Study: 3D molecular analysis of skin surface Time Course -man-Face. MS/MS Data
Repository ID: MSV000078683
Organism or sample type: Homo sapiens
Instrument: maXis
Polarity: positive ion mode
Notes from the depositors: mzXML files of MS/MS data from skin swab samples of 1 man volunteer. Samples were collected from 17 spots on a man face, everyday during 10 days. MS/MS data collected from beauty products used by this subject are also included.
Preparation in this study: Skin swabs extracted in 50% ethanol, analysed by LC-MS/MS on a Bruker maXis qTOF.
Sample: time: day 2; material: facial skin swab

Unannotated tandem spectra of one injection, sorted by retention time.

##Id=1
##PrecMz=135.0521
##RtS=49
97.9900|29.1
116.0590|37.9
135.0535|100.0

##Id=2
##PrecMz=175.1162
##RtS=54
113.0722|36.2
114.0117|23.3
116.9762|26.4
141.0884|26.4
155.1033|24.5
157.9994|23.9
158.9616|26.4
159.0092|33.1
159.0771|100.0
175.1147|60.7

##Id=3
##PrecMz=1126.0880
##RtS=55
156.0765|41.7
188.0716|100.0
199.0713|34.1
213.0166|34.8
489.0743|34.1
591.5613|42.4
594.5034|46.2
877.9006|40.2
882.2817|32.6
959.1122|39.4

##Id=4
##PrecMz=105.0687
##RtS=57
96.0188|73.6
103.1014|57.1
105.0662|100.0

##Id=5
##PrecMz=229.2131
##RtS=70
118.0896|72.6
130.0667|33.1
163.0350|35.9
177.1712|29.6
183.1142|100.0
192.1985|30.3
207.0633|30.3
209.1938|31.0
227.0758|40.1
229.2134|55.6

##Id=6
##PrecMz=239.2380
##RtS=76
132.8988|79.3
136.0399|86.8
147.0798|11.3
167.0827|100.0
176.9991|64.2
185.8666|81.1
203.1867|45.3
219.1664|62.2
223.2037|69.8
237.1188|86.8

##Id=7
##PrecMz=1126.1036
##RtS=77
117.0021|31.7
188.0749|100.0
189.0878|28.9
192.7867|23.9
205.0978|34.5
785.3807|34.5
860.8539|24.6
914.9943|31.7
922.0129|32.4
922.9909|29.6

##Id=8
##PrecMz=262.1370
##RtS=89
80.8839|35.9
97.9908|75.8
118.0745|35.2
132.1030|100.0
150.0516|31.2
172.0718|32.8
198.1153|31.2
198.9591|32.0
235.0425|41.4
244.1301|33.6

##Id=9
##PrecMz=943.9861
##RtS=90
547.8604|9.8
631.1415|11.8
679.3179|11.8
754.4999|23.5
773.4067|11.8
800.6757|18.6
846.0043|8.3
854.9078|16.7
926.2081|7.8
943.9960|100.0

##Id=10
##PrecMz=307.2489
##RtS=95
137.0961|82.0
189.9237|44.0
192.8809|66.0
197.0773|74.0
218.9900|68.0
232.9756|100.0
246.9528|40.0
305.2514|76.0

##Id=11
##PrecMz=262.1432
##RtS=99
132.0536|41.6
132.1057|100.0
142.9433|38.0
193.0577|35.4
205.1034|35.4
235.0945|41.6
244.1071|38.9
244.1250|36.3
260.1478|36.3
262.1419|38.9

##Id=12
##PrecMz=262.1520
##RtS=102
120.0791|49.1
132.1035|100.0
143.9922|46.2
144.0113|40.5
170.0622|38.7
188.0703|38.7
192.8890|50.9
199.1080|47.1
245.0982|43.4
245.1418|39.6
